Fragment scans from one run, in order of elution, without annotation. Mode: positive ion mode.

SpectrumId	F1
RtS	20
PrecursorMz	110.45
No.,m/z,Intensität [%]
1,55.9330,77
2,56.9412,100
3,57.9328,10
4,58.0654,65
5,59.0721,19
6,60.9854,5
7,71.9299,8
8,72.9372,80
9,81.9358,15
10,97.9684,6

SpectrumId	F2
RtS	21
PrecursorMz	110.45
No.,m/z,Intensität [%]
1,55.9330,72
2,56.9412,82
3,57.9350,10
4,58.0644,86
5,59.0700,17
6,59.0721,18
7,60.9843,6
8,71.9275,7
9,72.9360,100
10,81.9358,12

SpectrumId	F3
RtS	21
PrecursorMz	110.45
No.,m/z,Intensität [%]
1,55.9330,61
2,56.9412,79
3,57.9339,9
4,58.0644,68
5,59.0711,21
6,60.9854,6
7,71.9263,5
8,71.9299,6
9,72.9360,100
10,81.9370,9

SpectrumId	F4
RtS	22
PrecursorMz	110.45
No.,m/z,Intensität [%]
1,55.9330,73
2,56.9412,100
3,57.9328,8
4,57.9350,9
5,58.0644,86
6,59.0721,25
7,71.9275,8
8,72.9360,84
9,81.9358,13
10,97.9684,7

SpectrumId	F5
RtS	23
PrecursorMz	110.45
No.,m/z,Intensität [%]
1,55.9330,85
2,56.9412,100
3,57.9328,10
4,57.9350,9
5,58.0644,85
6,59.0721,22
7,72.9360,99
8,81.9345,15
9,81.9370,15
10,97.9670,8

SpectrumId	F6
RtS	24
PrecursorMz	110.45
No.,m/z,Intensität [%]
1,55.9330,75
2,56.9412,86
3,57.9328,11
4,58.0644,76
5,59.0721,18
6,71.9275,9
7,72.9360,100
8,81.9345,12
9,81.9370,13
10,97.9670,9

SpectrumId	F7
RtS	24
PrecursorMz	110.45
No.,m/z,Intensität [%]
1,55.9340,72
2,56.9412,100
3,57.9328,9
4,58.0644,70
5,59.0711,19
6,59.0732,14
7,71.9287,7
8,72.9360,52
9,81.9358,16
10,97.9670,9

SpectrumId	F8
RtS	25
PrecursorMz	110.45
No.,m/z,Intensität [%]
1,55.9340,69
2,56.9412,100
3,57.9339,9
4,58.0644,70
5,59.0711,18
6,71.9263,7
7,71.9287,9
8,72.9372,55
9,81.9370,13
10,97.9684,6

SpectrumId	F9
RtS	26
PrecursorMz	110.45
No.,m/z,Intensität [%]
1,55.9330,74
2,56.9412,100
3,57.9339,11
4,58.0644,82
5,59.0721,23
6,71.9287,9
7,72.9372,77
8,80.0494,6
9,81.9358,12
10,97.9670,6

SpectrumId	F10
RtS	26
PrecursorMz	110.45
No.,m/z,Intensität [%]
1,55.9340,76
2,56.9412,85
3,57.9328,10
4,58.0644,84
5,59.0721,21
6,59.9298,6
7,60.9865,5
8,71.9275,5
9,72.9360,100
10,81.9358,12

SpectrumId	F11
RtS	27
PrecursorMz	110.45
No.,m/z,Intensität [%]
1,55.9340,84
2,56.9412,100
3,57.9339,10
4,57.9361,8
5,58.0644,88
6,59.0721,22
7,71.9275,7
8,72.9360,98
9,81.9370,13
10,97.9670,6

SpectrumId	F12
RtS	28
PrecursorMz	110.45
No.,m/z,Intensität [%]
1,54.9452,5
2,55.9340,79
3,56.9412,100
4,57.9339,14
5,58.0644,83
6,59.0721,23
7,71.9275,7
8,72.9360,100
9,81.9370,14
10,97.9670,6

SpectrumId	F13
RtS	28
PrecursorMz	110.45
No.,m/z,Intensität [%]
1,55.9330,78
2,56.9412,94
3,57.9339,14
4,58.0644,83
5,59.0711,22
6,71.9275,8
7,72.9360,100
8,81.9345,12
9,81.9370,14
10,97.9670,7

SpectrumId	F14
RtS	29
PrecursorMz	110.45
No.,m/z,Intensität [%]
1,53.9383,5
2,55.9340,73
3,56.9412,100
4,57.9339,11
5,58.0644,72
6,59.0721,18
7,71.9275,7
8,72.9360,79
9,81.9370,12
10,97.9670,7

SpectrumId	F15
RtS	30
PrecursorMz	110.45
No.,m/z,Intensität [%]
1,55.9340,86
2,56.9412,100
3,57.9339,12
4,58.0644,95
5,59.0711,22
6,60.9854,5
7,71.9275,8
8,72.9360,99
9,81.9358,13
10,97.9656,6

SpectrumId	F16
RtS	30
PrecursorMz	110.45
No.,m/z,Intensität [%]
1,55.9337,72
2,56.9409,100
3,57.9336,10
4,58.0640,88
5,59.0707,19
6,71.9283,8
7,72.9355,84
8,81.9353,14
9,97.9651,6
10,97.9678,6

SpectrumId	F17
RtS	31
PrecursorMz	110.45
No.,m/z,Intensität [%]
1,53.9380,5
2,55.9326,69
3,56.9409,100
4,57.9336,9
5,58.0651,65
6,59.0718,17
7,60.9839,5
8,71.9283,7
9,72.9355,63
10,81.9366,12

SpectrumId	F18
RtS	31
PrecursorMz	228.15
No.,m/z,Intensität [%]
1,55.0542,73
2,72.9355,94
3,77.0382,100
4,79.0523,50
5,83.0471,55
6,91.0521,56
7,93.0672,62
8,155.0711,50
9,190.9985,51
10,200.8666,56

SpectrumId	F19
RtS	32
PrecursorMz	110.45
No.,m/z,Intensität [%]
1,53.9372,5
2,55.9339,75
3,56.9411,100
4,57.9338,10
5,58.0643,75
6,59.0720,20
7,71.9286,8
8,72.9370,62
9,81.9356,15
10,97.9682,8

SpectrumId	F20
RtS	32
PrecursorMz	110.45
No.,m/z,Intensität [%]
1,55.9339,74
2,56.9411,100
3,57.9328,8
4,57.9349,8
5,58.0643,69
6,59.0720,21
7,71.9286,6
8,72.9358,94
9,81.9369,14
10,97.9669,7

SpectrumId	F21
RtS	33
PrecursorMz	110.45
No.,m/z,Intensität [%]
1,55.9339,79
2,56.9411,87
3,57.9338,12
4,58.0642,92
5,59.0720,26
6,60.9842,7
7,71.9274,8
8,72.9358,100
9,81.9369,16
10,97.9668,7

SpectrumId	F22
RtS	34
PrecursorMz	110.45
No.,m/z,Intensität [%]
1,54.9451,5
2,55.9339,83
3,56.9411,100
4,57.9338,11
5,58.0642,92
6,59.0720,22
7,71.9286,8
8,72.9358,86
9,81.9356,16
10,97.9654,7

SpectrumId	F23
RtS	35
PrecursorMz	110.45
No.,m/z,Intensität [%]
1,55.9340,71
2,56.9412,100
3,57.9339,10
4,57.9360,6
5,58.0643,81
6,59.0721,23
7,71.9275,9
8,72.9359,86
9,81.9357,13
10,97.9670,7

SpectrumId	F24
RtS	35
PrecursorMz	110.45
No.,m/z,Intensität [%]
1,55.9340,75
2,56.9412,100
3,57.9339,9
4,58.0643,72
5,59.0721,22
6,60.9854,6
7,71.9287,7
8,72.9359,80
9,81.9370,14
10,97.9684,7

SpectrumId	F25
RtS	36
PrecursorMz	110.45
No.,m/z,Intensität [%]
1,55.9330,75
2,56.9412,99
3,57.9339,11
4,57.9360,9
5,58.0643,80
6,59.0710,23
7,59.0732,18
8,71.9287,10
9,72.9359,100
10,81.9357,14

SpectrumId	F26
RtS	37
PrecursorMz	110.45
No.,m/z,Intensität [%]
1,55.9340,81
2,56.9412,100
3,57.9339,10
4,58.0643,78
5,59.0710,19
6,62.9269,6
7,71.9275,6
8,72.9371,72
9,81.9357,16
10,97.9684,8

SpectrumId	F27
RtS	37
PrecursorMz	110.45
No.,m/z,Intensität [%]
1,55.9330,77
2,56.9412,100
3,57.9339,9
4,58.0643,68
5,59.0721,24
6,71.9275,7
7,71.9299,7
8,72.9359,85
9,81.9357,13
10,97.9670,6

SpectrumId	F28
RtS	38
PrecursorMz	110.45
No.,m/z,Intensität [%]
1,55.9340,78
2,56.9412,91
3,57.9339,10
4,58.0643,83
5,59.0711,22
6,71.9275,8
7,72.9371,100
8,80.0482,6
9,81.9370,14
10,97.9656,6

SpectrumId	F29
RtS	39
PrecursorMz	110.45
No.,m/z,Intensität [%]
1,55.9340,81
2,56.9412,100
3,57.9339,9
4,58.0643,76
5,59.0721,24
6,60.9854,6
7,71.9287,8
8,72.9359,84
9,81.9357,12
10,97.9670,8

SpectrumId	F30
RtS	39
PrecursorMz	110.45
No.,m/z,Intensität [%]
1,55.9340,68
2,56.9412,82
3,57.9339,8
4,58.0643,89
5,59.0721,21
6,60.9854,8
7,72.9359,100
8,80.0482,8
9,81.9357,13
10,81.9383,10

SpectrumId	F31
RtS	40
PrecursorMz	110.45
No.,m/z,Intensität [%]
1,55.9340,82
2,56.9412,100
3,57.9328,10
4,57.9350,9
5,58.0643,71
6,59.0721,23
7,71.9275,7
8,72.9359,78
9,81.9370,14
10,97.9670,6

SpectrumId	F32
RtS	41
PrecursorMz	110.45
No.,m/z,Intensität [%]
1,55.9340,80
2,56.9412,100
3,57.9339,10
4,58.0643,82
5,59.0710,26
6,59.0732,22
7,60.9853,7
8,71.9275,8
9,72.9359,100
10,81.9370,13

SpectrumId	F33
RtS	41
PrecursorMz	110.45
No.,m/z,Intensität [%]
1,55.9340,82
2,56.9412,99
3,57.9328,13
4,58.0643,95
5,59.0721,23
6,71.9275,11
7,72.9359,100
8,81.9344,12
9,81.9370,13
10,97.9655,7

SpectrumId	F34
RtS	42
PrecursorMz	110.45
No.,m/z,Intensität [%]
1,55.9340,71
2,56.9412,100
3,57.9339,10
4,58.0643,80
5,59.0710,21
6,71.9287,8
7,72.9371,75
8,80.0481,5
9,81.9357,16
10,97.9655,7

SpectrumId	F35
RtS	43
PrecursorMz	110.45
No.,m/z,Intensität [%]
1,55.9340,73
2,56.9412,85
3,57.9339,11
4,58.0643,89
5,59.0710,25
6,71.9275,8
7,72.9359,100
8,80.0482,7
9,81.9370,16
10,97.9670,6

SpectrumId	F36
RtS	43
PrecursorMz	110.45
No.,m/z,Intensität [%]
1,54.9451,5
2,55.9329,78
3,56.9412,100
4,57.9339,13
5,58.0643,86
6,59.0721,25
7,71.9275,11
8,72.9359,86
9,81.9357,14
10,97.9670,10

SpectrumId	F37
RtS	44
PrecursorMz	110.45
No.,m/z,Intensität [%]
1,55.9340,81
2,56.9412,100
3,57.9329,13
4,58.0644,84
5,59.0722,23
6,70.9392,6
7,71.9276,8
8,72.9360,100
9,81.9358,18
10,97.9670,7

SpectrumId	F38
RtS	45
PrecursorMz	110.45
No.,m/z,Intensität [%]
1,55.9330,78
2,56.9412,100
3,57.9339,9
4,58.0644,70
5,59.0711,18
6,59.0732,16
7,60.9854,6
8,71.9287,8
9,72.9360,64
10,81.9370,16

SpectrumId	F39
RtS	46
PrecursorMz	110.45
No.,m/z,Intensität [%]
1,55.9341,74
2,56.9413,100
3,57.9329,11
4,58.0644,71
5,59.0722,16
6,70.9416,5
7,71.9288,8
8,72.9360,63
9,81.9358,14
10,97.9685,8

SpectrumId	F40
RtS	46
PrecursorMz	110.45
No.,m/z,Intensität [%]
1,55.9330,77
2,56.9413,100
3,57.9339,9
4,58.0644,80
5,59.0722,19
6,71.9288,7
7,72.9360,73
8,80.0495,6
9,81.9358,16
10,97.9685,7

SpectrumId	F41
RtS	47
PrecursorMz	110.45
No.,m/z,Intensität [%]
1,55.9330,74
2,56.9413,91
3,57.9329,9
4,58.0644,93
5,59.0722,21
6,60.9843,7
7,71.9276,7
8,72.9360,100
9,81.9371,15
10,97.9671,8

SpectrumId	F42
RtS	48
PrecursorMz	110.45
No.,m/z,Intensität [%]
1,55.9330,77
2,56.9413,100
3,57.9340,12
4,58.0644,78
5,59.0722,22
6,71.9288,9
7,72.9372,94
8,80.0482,6
9,81.9358,15
10,97.9671,6

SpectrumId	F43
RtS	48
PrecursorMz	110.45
No.,m/z,Intensität [%]
1,55.9340,73
2,56.9412,100
3,57.9339,11
4,58.0644,76
5,59.0721,20
6,71.9275,9
7,72.9360,70
8,81.9345,12
9,81.9370,12
10,97.9670,7

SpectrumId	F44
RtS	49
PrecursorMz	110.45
No.,m/z,Intensität [%]
1,55.9340,73
2,56.9412,91
3,57.9328,10
4,58.0644,86
5,59.0721,23
6,70.9403,6
7,71.9287,7
8,72.9360,100
9,81.9358,12
10,97.9670,7

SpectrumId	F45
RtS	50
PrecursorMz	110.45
No.,m/z,Intensität [%]
1,55.9330,77
2,56.9412,100
3,57.9339,10
4,58.0643,82
5,59.0710,17
6,71.9275,6
7,71.9299,7
8,72.9359,88
9,80.0507,6
10,81.9357,11

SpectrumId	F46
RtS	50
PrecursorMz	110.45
No.,m/z,Intensität [%]
1,55.9340,75
2,56.9412,100
3,57.9339,8
4,58.0643,76
5,59.0732,24
6,71.9287,6
7,72.9359,88
8,80.0482,5
9,81.9357,14
10,97.9684,5

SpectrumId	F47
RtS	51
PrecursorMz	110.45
No.,m/z,Intensität [%]
1,55.9339,73
2,56.9411,91
3,57.9328,9
4,57.9349,9
5,58.0643,85
6,59.0721,23
7,71.9274,6
8,71.9298,7
9,72.9370,100
10,81.9356,12

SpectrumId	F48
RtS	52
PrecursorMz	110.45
No.,m/z,Intensität [%]
1,55.9339,75
2,56.9411,100
3,57.9338,10
4,58.0643,74
5,59.0721,20
6,60.9842,4
7,71.9286,6
8,72.9358,79
9,80.0481,5
10,81.9356,11

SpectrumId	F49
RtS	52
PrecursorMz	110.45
No.,m/z,Intensität [%]
1,54.9451,6
2,55.9329,77
3,56.9412,83
4,57.9328,11
5,58.0643,78
6,59.0721,17
7,71.9275,10
8,72.9359,100
9,81.9370,15
10,97.9683,6

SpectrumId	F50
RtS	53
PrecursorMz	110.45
No.,m/z,Intensität [%]
1,55.9340,64
2,56.9412,100
3,57.9339,8
4,57.9360,5
5,58.0643,71
6,59.0721,17
7,71.9275,7
8,72.9359,57
9,81.9357,14
10,97.9669,7

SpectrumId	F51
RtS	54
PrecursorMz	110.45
No.,m/z,Intensität [%]
1,55.9329,82
2,56.9412,100
3,57.9339,10
4,58.0643,95
5,59.0721,17
6,60.9842,5
7,71.9287,9
8,72.9359,85
9,81.9370,12
10,97.9669,7

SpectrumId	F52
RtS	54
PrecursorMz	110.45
No.,m/z,Intensität [%]
1,55.9340,68
2,56.9412,100
3,57.9339,8
4,58.0643,71
5,59.0710,17
6,60.9842,4
7,71.9287,7
8,72.9371,66
9,81.9357,11
10,97.9655,5

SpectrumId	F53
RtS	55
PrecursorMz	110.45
No.,m/z,Intensität [%]
1,55.9340,73
2,56.9412,90
3,57.9328,11
4,58.0643,95
5,59.0710,26
6,60.9853,7
7,71.9275,6
8,72.9359,100
9,81.9357,15
10,97.9670,7

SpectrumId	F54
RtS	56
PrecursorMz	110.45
No.,m/z,Intensität [%]
1,55.9329,72
2,56.9412,100
3,57.9339,11
4,58.0643,66
5,59.0721,19
6,60.9853,6
7,71.9287,10
8,72.9371,84
9,81.9370,12
10,97.9670,6

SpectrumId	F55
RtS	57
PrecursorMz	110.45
No.,m/z,Intensität [%]
1,55.9340,84
2,56.9412,98
3,57.9328,12
4,58.0643,86
5,59.0721,21
6,60.9853,6
7,71.9275,8
8,72.9359,100
9,81.9357,15
10,97.9655,7

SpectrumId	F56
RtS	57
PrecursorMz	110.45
No.,m/z,Intensität [%]
1,55.9340,75
2,56.9412,97
3,57.9317,8
4,57.9339,11
5,58.0643,96
6,59.0710,23
7,60.9853,7
8,71.9287,8
9,72.9359,100
10,81.9357,13

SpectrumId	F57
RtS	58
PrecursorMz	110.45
No.,m/z,Intensität [%]
1,55.9341,71
2,56.9413,100
3,57.9350,8
4,58.0644,75
5,59.0711,17
6,59.0733,17
7,71.9276,8
8,72.9360,65
9,81.9358,14
10,97.9671,6

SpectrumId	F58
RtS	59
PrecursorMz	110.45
No.,m/z,Intensität [%]
1,55.9330,79
2,56.9413,91
3,57.9329,13
4,58.0644,84
5,59.0733,24
6,70.0634,6
7,71.9276,9
8,72.9360,100
9,81.9371,13
10,97.9671,6

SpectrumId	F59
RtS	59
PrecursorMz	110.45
No.,m/z,Intensität [%]
1,55.9329,56
2,56.9412,65
3,57.9328,9
4,58.0643,69
5,59.0721,19
6,60.9842,5
7,71.9287,7
8,72.9359,100
9,80.0481,5
10,81.9357,9

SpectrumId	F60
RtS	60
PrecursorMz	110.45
No.,m/z,Intensität [%]
1,54.9462,5
2,55.9340,72
3,56.9412,100
4,57.9339,9
5,58.0643,83
6,59.0721,21
7,71.9287,7
8,72.9359,66
9,81.9357,14
10,97.9656,6

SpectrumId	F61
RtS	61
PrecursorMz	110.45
No.,m/z,Intensität [%]
1,55.9340,85
2,56.9412,100
3,57.9339,14
4,58.0643,85
5,59.0710,20
6,59.0754,8
7,71.9263,8
8,72.9359,93
9,81.9345,10
10,81.9370,11

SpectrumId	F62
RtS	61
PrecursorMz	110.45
No.,m/z,Intensität [%]
1,55.9340,83
2,56.9423,100
3,57.9328,9
4,57.9350,10
5,58.0643,80
6,59.0721,23
7,71.9275,8
8,72.9371,99
9,81.9370,12
10,97.9670,9

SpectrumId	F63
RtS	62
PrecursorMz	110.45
No.,m/z,Intensität [%]
1,55.9340,75
2,56.9412,94
3,57.9339,11
4,58.0643,85
5,59.0721,20
6,71.9299,6
7,72.9371,100
8,81.9344,9
9,81.9370,12
10,97.9669,7

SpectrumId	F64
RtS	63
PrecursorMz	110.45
No.,m/z,Intensität [%]
1,55.9340,75
2,56.9412,100
3,57.9339,10
4,58.0643,79
5,59.0732,18
6,71.9275,9
7,72.9359,85
8,80.0469,5
9,81.9357,12
10,97.9669,8

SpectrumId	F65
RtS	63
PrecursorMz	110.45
No.,m/z,Intensität [%]
1,55.9340,72
2,56.9412,100
3,57.9329,10
4,58.0644,75
5,59.0722,22
6,60.9854,6
7,71.9276,8
8,72.9360,76
9,81.9358,15
10,97.9684,6

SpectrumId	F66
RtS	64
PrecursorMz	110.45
No.,m/z,Intensität [%]
1,55.9330,78
2,56.9412,93
3,57.9329,10
4,57.9350,8
5,58.0644,87
6,59.0722,23
7,71.9276,10
8,72.9360,100
9,81.9345,9
10,81.9370,12

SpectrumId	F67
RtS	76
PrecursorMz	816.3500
No.,m/z,Intensität [%]
1,214.9136,100
2,214.9177,79
3,214.9280,19
4,344.8765,27
5,344.8843,17
6,474.8193,22
7,474.8254,26
8,474.8346,24
9,586.7518,17
10,604.7895,18

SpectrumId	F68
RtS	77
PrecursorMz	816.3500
No.,m/z,Intensität [%]
1,214.9156,44
2,344.8765,39
3,446.8340,19
4,474.8316,100
5,530.7914,17
6,576.7931,16
7,586.7552,19
8,604.7895,49
9,700.7191,15
10,734.7474,22

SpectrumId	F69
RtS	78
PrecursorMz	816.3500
No.,m/z,Intensität [%]
1,214.9156,27
2,344.8739,37
3,446.8310,13
4,446.8399,15
5,474.8315,100
6,576.7964,11
7,586.7450,12
8,604.7894,61
9,700.7264,12
10,734.7473,27

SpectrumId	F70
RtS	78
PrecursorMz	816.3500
No.,m/z,Intensität [%]
1,214.9156,27
2,344.8739,36
3,446.8369,17
4,474.8315,100
5,576.7930,14
6,586.7450,14
7,604.7894,63
8,700.7302,12
9,734.7397,23
10,734.7473,33

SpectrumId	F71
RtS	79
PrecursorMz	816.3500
No.,m/z,Intensität [%]
1,214.9159,23
2,344.8770,36
3,446.8375,16
4,474.8352,100
5,576.7972,12
6,586.7491,10
7,604.7902,60
8,644.7753,8
9,734.7407,23
10,734.7521,31

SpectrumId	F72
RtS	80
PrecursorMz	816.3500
No.,m/z,Intensität [%]
1,214.9159,19
2,344.8743,30
3,446.8375,12
4,474.8322,100
5,576.7972,11
6,586.7457,10
7,586.7559,8
8,604.7902,61
9,660.7473,8
10,734.7483,29

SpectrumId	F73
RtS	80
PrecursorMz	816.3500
No.,m/z,Intensität [%]
1,214.9157,23
2,344.8740,37
3,446.8370,15
4,474.8316,100
5,576.7932,11
6,576.7999,11
7,586.7451,13
8,586.7519,13
9,604.7930,63
10,734.7475,30

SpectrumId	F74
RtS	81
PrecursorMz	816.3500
No.,m/z,Intensität [%]
1,214.9157,23
2,344.8740,33
3,446.8340,14
4,474.8347,100
5,530.7914,8
6,576.7932,13
7,586.7451,9
8,604.7896,77
9,706.7487,9
10,734.7475,36

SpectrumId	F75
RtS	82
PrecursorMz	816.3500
No.,m/z,Intensität [%]
1,214.9178,25
2,344.8741,38
3,446.8371,19
4,474.8318,100
5,576.7933,17
6,586.7453,16
7,604.7897,68
8,700.7268,13
9,734.7439,31
10,734.7515,32

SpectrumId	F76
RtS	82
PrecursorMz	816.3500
No.,m/z,Intensität [%]
1,214.9158,23
2,344.8741,38
3,446.8371,17
4,474.8318,100
5,576.7967,12
6,586.7453,10
7,604.7897,71
8,660.7468,8
9,706.7490,8
10,734.7477,35

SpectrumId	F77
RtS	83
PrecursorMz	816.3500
No.,m/z,Intensität [%]
1,214.9156,23
2,344.8738,35
3,446.8339,12
4,446.8398,13
5,474.8315,100
6,576.7929,11
7,586.7449,9
8,604.7893,65
9,660.7463,8
10,734.7472,35

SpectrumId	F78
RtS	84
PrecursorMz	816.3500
No.,m/z,Intensität [%]
1,214.9156,25
2,344.8738,34
3,446.8368,17
4,474.8315,100
5,576.7963,14
6,586.7449,10
7,586.7516,10
8,604.7893,68
9,660.7463,11
10,734.7472,32

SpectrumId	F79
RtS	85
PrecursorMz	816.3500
No.,m/z,Intensität [%]
1,214.9157,22
2,344.8741,33
3,446.8371,14
4,474.8318,100
5,576.7933,12
6,586.7487,12
7,604.7897,75
8,660.7468,10
9,700.7305,11
10,734.7477,35

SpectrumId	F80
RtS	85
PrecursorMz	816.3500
No.,m/z,Intensität [%]
1,214.9157,23
2,344.8741,36
3,446.8371,15
4,474.8318,100
5,576.7933,13
6,586.7487,13
7,604.7932,67
8,660.7504,11
9,700.7305,12
10,734.7477,39

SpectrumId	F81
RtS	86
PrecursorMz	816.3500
No.,m/z,Intensität [%]
1,214.9160,24
2,344.8744,38
3,446.8346,14
4,446.8406,15
5,474.8323,100
6,576.7939,13
7,586.7459,10
8,604.7903,77
9,660.7511,10
10,734.7485,36

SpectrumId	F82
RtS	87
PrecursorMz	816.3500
No.,m/z,Intensität [%]
1,214.9160,20
2,344.8744,34
3,446.8346,15
4,474.8323,100
5,576.7939,12
6,586.7459,10
7,604.7903,71
8,660.7511,8
9,700.7313,8
10,734.7447,33

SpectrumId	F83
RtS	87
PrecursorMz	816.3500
No.,m/z,Intensität [%]
1,214.9159,23
2,344.8743,40
3,446.8375,17
4,474.8321,100
5,576.7938,14
6,586.7457,11
7,604.7902,63
8,700.7236,10
9,700.7310,10
10,734.7482,32

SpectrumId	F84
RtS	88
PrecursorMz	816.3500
No.,m/z,Intensität [%]
1,214.9159,23
2,344.8743,35
3,446.8375,15
4,474.8321,100
5,576.7938,14
6,586.7457,12
7,604.7902,71
8,660.7437,11
9,700.7274,11
10,734.7482,35

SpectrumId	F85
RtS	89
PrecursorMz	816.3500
No.,m/z,Intensität [%]
1,214.9159,24
2,344.8743,38
3,446.8374,15
4,474.8351,100
5,576.7937,12
6,586.7491,10
7,604.7902,73
8,660.7436,10
9,700.7310,9
10,734.7482,38

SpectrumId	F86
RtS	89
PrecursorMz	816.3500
No.,m/z,Intensität [%]
1,214.9159,23
2,344.8743,35
3,446.8374,18
4,474.8321,100
5,530.7887,11
6,576.7937,16
7,586.7457,11
8,604.7902,68
9,660.7509,11
10,734.7520,33

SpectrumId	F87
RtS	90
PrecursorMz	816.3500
No.,m/z,Intensität [%]
1,214.9159,33
2,344.8743,42
3,446.8374,14
4,474.8351,100
5,576.7937,10
6,604.7901,66
7,610.7465,11
8,734.7482,27
9,740.6967,9
10,740.7081,10

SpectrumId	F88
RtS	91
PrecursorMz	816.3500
No.,m/z,Intensität [%]
1,90.9750,13
2,214.9159,100
3,344.8743,39
4,446.8374,13
5,474.8321,70
6,480.7916,24
7,604.7901,28
8,610.7465,55
9,712.7111,14
10,740.7043,34

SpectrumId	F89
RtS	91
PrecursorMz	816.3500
No.,m/z,Intensität [%]
1,90.9749,30
2,214.9157,100
3,288.9198,26
4,344.8741,24
5,474.8318,50
6,480.7913,34
7,604.7863,19
8,604.7932,17
9,610.7496,59
10,740.7114,35

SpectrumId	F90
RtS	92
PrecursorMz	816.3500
No.,m/z,Intensität [%]
1,90.9763,64
2,214.9157,82
3,220.9341,40
4,288.9198,100
5,474.8318,60
6,480.7913,40
7,610.7461,73
8,610.7531,79
9,740.7038,45
10,740.7153,42

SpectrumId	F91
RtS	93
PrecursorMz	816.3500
No.,m/z,Intensität [%]
1,90.9762,59
2,214.9156,26
3,220.9339,30
4,288.9220,100
5,350.8911,25
6,474.8314,39
7,604.7892,24
8,604.7961,23
9,610.7491,36
10,610.7561,41

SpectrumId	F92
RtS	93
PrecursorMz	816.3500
No.,m/z,Intensität [%]
1,90.9762,48
2,220.9339,36
3,288.9220,100
4,350.8911,24
5,474.8283,30
6,474.8345,33
7,604.7961,23
8,610.7526,35
9,610.7630,25
10,740.7147,23

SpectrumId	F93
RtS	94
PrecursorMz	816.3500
No.,m/z,Intensität [%]
1,90.9761,43
2,220.9337,30
3,288.9193,100
4,350.8907,21
5,474.8309,22
6,474.8370,22
7,604.7851,17
8,604.7920,18
9,610.7450,22
10,610.7554,22

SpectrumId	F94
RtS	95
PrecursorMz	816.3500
No.,m/z,Intensität [%]
1,90.9761,41
2,220.9337,33
3,288.9217,100
4,350.8907,22
5,474.8278,19
6,474.8370,20
7,604.7920,18
8,610.7519,23
9,610.7589,18
10,740.7062,15

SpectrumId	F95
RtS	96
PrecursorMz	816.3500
No.,m/z,Intensität [%]
1,90.9761,37
2,220.9337,28
3,226.9485,12
4,288.9194,100
5,350.8908,19
6,474.8311,21
7,604.7888,14
8,610.7417,13
9,610.7521,18
10,616.7657,13

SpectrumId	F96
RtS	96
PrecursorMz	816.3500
No.,m/z,Intensität [%]
1,90.9761,45
2,220.9337,34
3,226.9506,15
4,288.9218,100
5,350.8882,22
6,474.8341,20
7,604.7853,12
8,604.7922,12
9,610.7452,13
10,610.7556,15

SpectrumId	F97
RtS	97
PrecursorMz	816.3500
No.,m/z,Intensität [%]
1,80.9462,31
2,90.9749,62
3,214.9157,23
4,220.9319,34
5,226.9509,21
6,288.9198,100
7,350.8912,24
8,350.8965,20
9,474.8316,20
10,610.7494,19

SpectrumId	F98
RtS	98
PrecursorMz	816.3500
No.,m/z,Intensität [%]
1,80.9475,64
2,82.9427,19
3,90.9749,100
4,214.9157,30
5,216.9208,20
6,220.9340,34
7,226.9509,29
8,288.9198,85
9,350.8886,16
10,610.7494,18

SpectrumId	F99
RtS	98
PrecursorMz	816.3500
No.,m/z,Intensität [%]
1,80.9462,87
2,82.9440,24
3,90.9749,100
4,214.9156,29
5,216.9186,15
6,216.9228,15
7,220.9339,23
8,226.9507,33
9,288.9220,68
10,610.7526,15

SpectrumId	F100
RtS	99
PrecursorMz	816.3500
No.,m/z,Intensität [%]
1,80.9462,86
2,82.9427,20
3,90.9749,100
4,214.9156,21
5,214.9197,18
6,216.9207,14
7,220.9318,18
8,220.9360,16
9,226.9507,24
10,288.9196,61

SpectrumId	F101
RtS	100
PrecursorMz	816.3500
No.,m/z,Intensität [%]
1,80.9476,79
2,82.9441,25
3,90.9763,100
4,214.9138,22
5,214.9179,23
6,216.9189,16
7,220.9321,16
8,226.9489,25
9,288.9200,53
10,350.8915,12

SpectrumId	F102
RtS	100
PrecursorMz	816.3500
No.,m/z,Intensität [%]
1,80.9476,88
2,82.9441,21
3,90.9750,100
4,158.9633,14
5,214.9158,21
6,214.9200,19
7,216.9189,17
8,220.9342,16
9,226.9510,24
10,288.9200,56

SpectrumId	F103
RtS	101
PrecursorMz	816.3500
No.,m/z,Intensität [%]
1,80.9463,81
2,82.9441,23
3,90.9763,100
4,214.9158,23
5,214.9199,19
6,216.9189,16
7,220.9342,22
8,226.9489,25
9,288.9176,48
10,288.9247,45

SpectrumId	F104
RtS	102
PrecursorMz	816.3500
No.,m/z,Intensität [%]
1,80.9476,94
2,82.9441,24
3,90.9750,100
4,158.9633,15
5,214.9179,25
6,216.9210,17
7,220.9300,20
8,226.9510,22
9,288.9223,51
10,610.7498,11

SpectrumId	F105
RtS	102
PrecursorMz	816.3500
No.,m/z,Intensität [%]
1,80.9475,88
2,82.9440,27
3,90.9749,100
4,214.9177,27
5,216.9187,18
6,216.9249,15
7,220.9298,20
8,220.9361,16
9,226.9508,29
10,288.9221,55

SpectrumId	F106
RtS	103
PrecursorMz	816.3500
No.,m/z,Intensität [%]
1,80.9462,85
2,82.9440,24
3,90.9749,100
4,214.9115,15
5,214.9156,18
6,220.9340,15
7,226.9487,27
8,226.9529,20
9,288.9173,43
10,288.9221,49

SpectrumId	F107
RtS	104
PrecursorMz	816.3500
No.,m/z,Intensität [%]
1,80.9462,91
2,82.9440,26
3,90.9749,100
4,214.9177,26
5,216.9208,16
6,220.9340,18
7,226.9509,28
8,288.9198,49
9,288.9245,44
10,610.7563,19

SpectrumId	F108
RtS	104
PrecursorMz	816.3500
No.,m/z,Intensität [%]
1,80.9462,86
2,82.9427,22
3,90.9749,100
4,214.9157,19
5,214.9198,17
6,216.9208,16
7,220.9319,21
8,226.9487,26
9,226.9551,18
10,288.9198,64

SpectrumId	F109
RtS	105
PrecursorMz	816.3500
No.,m/z,Intensität [%]
1,80.9463,91
2,82.9428,20
3,82.9453,20
4,90.9750,100
5,214.9137,26
6,214.9179,26
7,220.9341,24
8,226.9510,29
9,288.9199,61
10,610.7428,18

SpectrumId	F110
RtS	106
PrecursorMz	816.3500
No.,m/z,Intensität [%]
1,80.9475,79
2,82.9415,17
3,82.9440,19
4,90.9763,100
5,214.9137,19
6,214.9179,20
7,216.9209,17
8,220.9321,25
9,226.9489,25
10,288.9199,60

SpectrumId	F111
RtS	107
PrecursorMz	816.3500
No.,m/z,Intensität [%]
1,80.9463,98
2,82.9428,25
3,90.9750,100
4,214.9158,26
5,216.9189,14
6,220.9341,20
7,226.9488,22
8,226.9531,19
9,288.9199,50
10,610.7532,14

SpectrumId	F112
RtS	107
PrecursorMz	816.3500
No.,m/z,Intensität [%]
1,80.9463,82
2,82.9440,29
3,90.9763,100
4,214.9158,24
5,216.9230,16
6,220.9299,15
7,220.9341,15
8,226.9510,24
9,288.9199,48
10,610.7462,14

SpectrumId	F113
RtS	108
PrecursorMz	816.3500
No.,m/z,Intensität [%]
1,80.9475,88
2,82.9440,30
3,90.9762,100
4,214.9177,23
5,216.9208,19
6,220.9340,24
7,226.9487,21
8,288.9221,64
9,610.7458,18
10,610.7562,13

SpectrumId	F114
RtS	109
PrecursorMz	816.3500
No.,m/z,Intensität [%]
1,80.9462,99
2,82.9440,29
3,90.9762,100
4,158.9614,11
5,214.9156,18
6,216.9208,15
7,220.9319,15
8,226.9529,21
9,288.9221,41
10,699.0515,36

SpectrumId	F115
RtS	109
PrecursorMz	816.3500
No.,m/z,Intensität [%]
1,80.9463,99
2,82.9428,24
3,90.9763,100
4,220.9320,14
5,226.9488,14
6,288.9223,34
7,699.0482,70
8,699.0704,21
9,700.0470,13
10,700.0544,14

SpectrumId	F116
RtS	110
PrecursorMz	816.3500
No.,m/z,Intensität [%]
1,80.9475,100
2,82.9428,25
3,90.9763,93
4,226.9510,16
5,288.9199,35
6,288.9247,32
7,650.8923,15
8,699.0519,94
9,699.0593,68
10,700.0581,20

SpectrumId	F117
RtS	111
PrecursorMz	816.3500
No.,m/z,Intensität [%]
1,80.9462,68
2,82.9427,15
3,90.9762,62
4,226.9487,7
5,288.9197,17
6,361.0196,9
7,588.9200,15
8,650.8848,16
9,699.0515,100
10,700.0503,20

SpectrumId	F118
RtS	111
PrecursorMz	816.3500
No.,m/z,Intensität [%]
1,80.9475,33
2,82.9440,8
3,90.9762,30
4,361.0196,11
5,588.9166,9
6,650.8884,7
7,699.0477,100
8,699.0551,85
9,700.0540,18
10,700.0614,14

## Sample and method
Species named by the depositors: Water
Study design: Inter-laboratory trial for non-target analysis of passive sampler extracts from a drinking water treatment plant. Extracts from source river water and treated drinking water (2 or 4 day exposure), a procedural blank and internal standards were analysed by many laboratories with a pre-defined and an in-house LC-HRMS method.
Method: in-house method, reversed-phase LC-HRMS
Material: river water passive sampler extract
